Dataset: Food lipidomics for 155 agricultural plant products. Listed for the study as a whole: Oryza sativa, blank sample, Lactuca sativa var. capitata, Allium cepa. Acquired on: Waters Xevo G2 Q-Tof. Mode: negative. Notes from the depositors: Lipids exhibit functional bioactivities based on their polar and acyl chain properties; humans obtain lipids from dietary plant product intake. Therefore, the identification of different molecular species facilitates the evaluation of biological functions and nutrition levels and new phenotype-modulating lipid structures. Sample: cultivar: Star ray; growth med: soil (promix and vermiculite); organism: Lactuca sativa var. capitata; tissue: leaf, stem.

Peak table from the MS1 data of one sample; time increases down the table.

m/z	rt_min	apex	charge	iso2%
1025.539	4.72	4.0e2	-	-
981.527	4.72	3.8e2	1	-
1031.554	4.72	3.1e2	-	-
142.881	4.72	2.5e2	-	-
1095.388	4.72	2.3e2	-	-
977.518	4.72	2.0e2	-	-
195.811	4.74	5.5e2	-	-
1001.539	4.74	4.6e2	-	-
815.551	4.74	3.9e2	-	-
952.727	4.74	3.8e2	-	-
714.525	4.74	1.8e2	-	-
995.528	4.75	5.2e2	-	-
774.598	4.75	1.9e2	-	-
805.590	4.76	6.8e2	-	-
1005.548	4.76	2.3e2	-	-
501.392	4.77	4.6e2	-	-
826.570	4.77	4.2e2	-	-
961.687	4.77	2.6e2	-	-
1022.520	4.77	2.0e2	-	-
1009.559	4.78	3.2e2	-	-
994.485	4.79	5.0e2	-	-
1584.201	4.79	1.5e2	-	-
954.667	4.81	3.5e2	-	-
874.664	4.81	2.8e2	-	-
124.050	4.81	2.3e2	-	-
930.652	4.83	5.1e2	-	-
905.666	4.83	4.4e2	-	-
880.643	4.83	3.9e2	-	-
857.629	4.83	3.6e2	-	-
489.394	4.83	2.6e2	-	-
905.648	4.84	4.4e2	-	-
1585.208	4.84	2.5e2	-	-
938.628	4.86	6.3e2	-	-
844.582	4.86	4.2e2	-	-
817.559	4.86	4.0e2	-	-
929.659	4.86	4.7e2	-	-
187.941	4.86	3.8e2	-	-
848.591	4.86	3.4e2	-	-
794.560	4.86	3.4e2	-	-
812.554	4.86	3.1e2	-	-
855.617	4.86	2.5e2	-	-
136.048	4.87	3.7e2	-	-
1007.651	4.87	2.5e2	-	-
714.575	4.87	3.8e2	-	-
950.558	4.87	2.7e2	-	-
821.562	4.87	2.5e2	-	-
845.575	4.87	1.8e2	-	-
1019.693	4.87	1.6e2	-	-
825.549	4.87	2.0e2	-	-
670.452	4.87	1.9e2	-	-
974.544	4.87	1.7e2	-	-
841.572	4.88	5.1e2	-	-
846.574	4.88	2.9e2	-	-
819.569	4.88	2.3e2	-	-
827.574	4.88	6.4e2	1	55
947.587	4.88	5.2e2	-	-
127.052	4.88	3.1e2	-	-
933.502	4.88	2.2e2	-	-
796.571	4.88	2.0e2	-	-
804.579	4.89	6.0e2	-	-
669.452	4.89	5.3e2	-	-
467.444	4.89	4.6e2	-	-
815.574	4.89	4.0e2	-	-
908.568	4.89	2.2e2	-	-
782.580	4.89	1.7e2	-	-
884.556	4.89	1.5e2	-	-
822.563	4.90	1.6e2	-	-
815.559	4.90	4.8e2	-	-
792.538	4.90	3.4e2	-	-
843.585	4.90	2.6e2	-	-
142.879	4.90	2.1e2	-	-
320.721	4.90	2.1e2	-	-
975.529	4.91	3.8e2	-	-
693.444	4.91	6.1e2	1	-
876.619	4.91	4.2e2	-	-
987.482	4.91	3.8e2	-	-
672.474	4.91	3.5e2	-	-
743.546	4.91	2.7e2	-	-
137.008	4.91	2.4e2	-	-
954.508	4.92	4.7e2	-	-
381.374	4.92	3.4e2	-	-
926.489	4.92	2.3e2	-	-
819.546	4.92	2.0e2	-	-
195.813	4.92	4.4e2	-	-
948.592	4.92	3.1e2	1	-
887.660	4.92	2.8e2	-	-
968.510	4.92	2.5e2	-	-
712.499	4.92	2.1e2	-	-
940.550	4.92	1.8e2	-	-
870.677	4.92	1.8e2	-	-
814.552	4.92	7.0e2	-	-
927.492	4.92	4.2e2	-	-
800.553	4.92	3.7e2	-	-
199.805	4.92	3.7e2	-	-
805.581	4.92	2.9e2	-	-
925.484	4.93	5.0e2	-	-
856.622	4.93	4.3e2	-	-
841.584	4.93	3.4e2	-	-
734.616	4.93	2.6e2	-	-
835.659	4.93	2.6e2	-	-
197.803	4.93	4.5e2	-	-
381.368	4.93	4.4e2	-	-
691.427	4.93	2.6e2	-	-
675.565	4.93	2.5e2	-	-
797.606	4.93	2.4e2	-	-
382.378	4.93	2.1e2	-	-
672.566	4.94	1.9e2	-	-
793.549	4.94	1.7e2	-	-
975.519	4.94	1.6e2	-	-
696.468	4.94	6.6e2	-	-
195.809	4.94	4.9e2	-	-
144.882	4.94	4.7e2	-	-
654.570	4.94	3.8e2	-	-
701.559	4.94	3.8e2	-	-
974.529	4.94	3.4e2	-	-
842.590	4.94	3.3e2	-	-
988.502	4.94	3.2e2	-	-
685.482	4.94	3.1e2	-	-
671.563	4.94	2.0e2	-	-
768.559	4.95	4.5e2	-	-
638.577	4.95	2.1e2	-	-
800.540	4.95	2.2e2	-	-
674.556	4.95	4.6e2	-	-
684.585	4.95	4.6e2	-	-
136.052	4.95	2.4e2	-	-
709.492	4.95	1.5e2	-	-
686.476	4.96	2.7e2	-	-
804.573	4.96	6.3e2	-	-
975.716	4.96	2.5e2	-	-
685.575	4.96	2.0e2	-	-
793.561	4.97	3.4e2	-	-
691.453	4.97	2.0e2	-	-
856.604	4.97	4.9e2	-	-
594.436	4.97	3.8e2	-	-
997.704	4.97	3.5e2	-	-
871.632	4.97	2.8e2	-	-
489.475	4.97	2.5e2	-	-
160.843	4.97	2.0e2	-	-
701.571	4.97	4.4e2	-	-
857.638	4.97	3.2e2	-	-
829.602	4.97	3.2e2	-	-
596.453	4.97	2.8e2	-	-
884.560	4.98	3.5e2	-	-
106.040	4.98	3.3e2	-	-
127.052	4.98	1.8e2	-	-
996.711	4.98	3.8e2	-	-
694.460	4.98	2.5e2	-	-
846.588	4.98	2.1e2	-	-
870.630	4.98	1.7e2	-	-
831.597	4.99	5.0e2	-	-
794.584	4.99	3.8e2	-	-
800.543	4.99	3.8e2	-	-
142.885	4.99	3.3e2	-	-
136.051	4.99	3.2e2	-	-
943.491	4.99	1.7e2	-	-
968.541	4.99	1.6e2	-	-
781.572	4.99	1.6e2	-	-
824.554	5.00	4.8e2	-	-
804.554	5.00	4.9e2	-	-
710.609	5.00	3.0e2	-	-
951.503	5.01	3.8e2	-	-
969.529	5.01	3.5e2	-	-
808.587	5.01	2.6e2	1	-
120.057	5.01	1.6e2	-	-
914.678	5.01	1.9e2	-	-
685.474	5.01	3.5e2	-	-
755.569	5.01	3.1e2	-	-
974.703	5.01	3.1e2	-	-
942.641	5.01	2.3e2	-	-
805.567	5.02	2.4e2	-	-
199.802	5.02	2.1e2	-	-
942.657	5.02	2.0e2	-	-
142.881	5.02	1.8e2	-	-
900.683	5.02	4.8e2	-	-
831.597	5.02	4.3e2	-	-
714.501	5.02	4.0e2	-	-
672.461	5.02	3.4e2	-	-
137.010	5.02	2.2e2	-	-
927.630	5.03	6.8e2	-	-
956.539	5.03	5.9e2	-	-
808.580	5.03	3.3e2	-	-
1044.682	5.03	3.8e2	-	-
919.675	5.03	1.8e2	-	-
841.575	5.04	4.2e2	-	-
816.582	5.04	2.3e2	-	-
918.661	5.04	1.8e2	-	-
825.552	5.04	1.7e2	-	-
842.589	5.04	5.2e2	1	-
197.807	5.04	5.1e2	-	-
901.668	5.04	5.0e2	-	-
826.568	5.04	4.7e2	-	-
841.590	5.04	4.6e2	-	-
968.540	5.04	2.9e2	-	-
797.584	5.04	2.7e2	-	-
1060.678	5.04	1.6e2	-	-
890.644	5.04	5.3e2	-	-
1043.682	5.04	3.7e2	-	-
694.451	5.04	3.0e2	-	-
670.457	5.04	3.0e2	-	-
1008.487	5.04	2.5e2	-	-
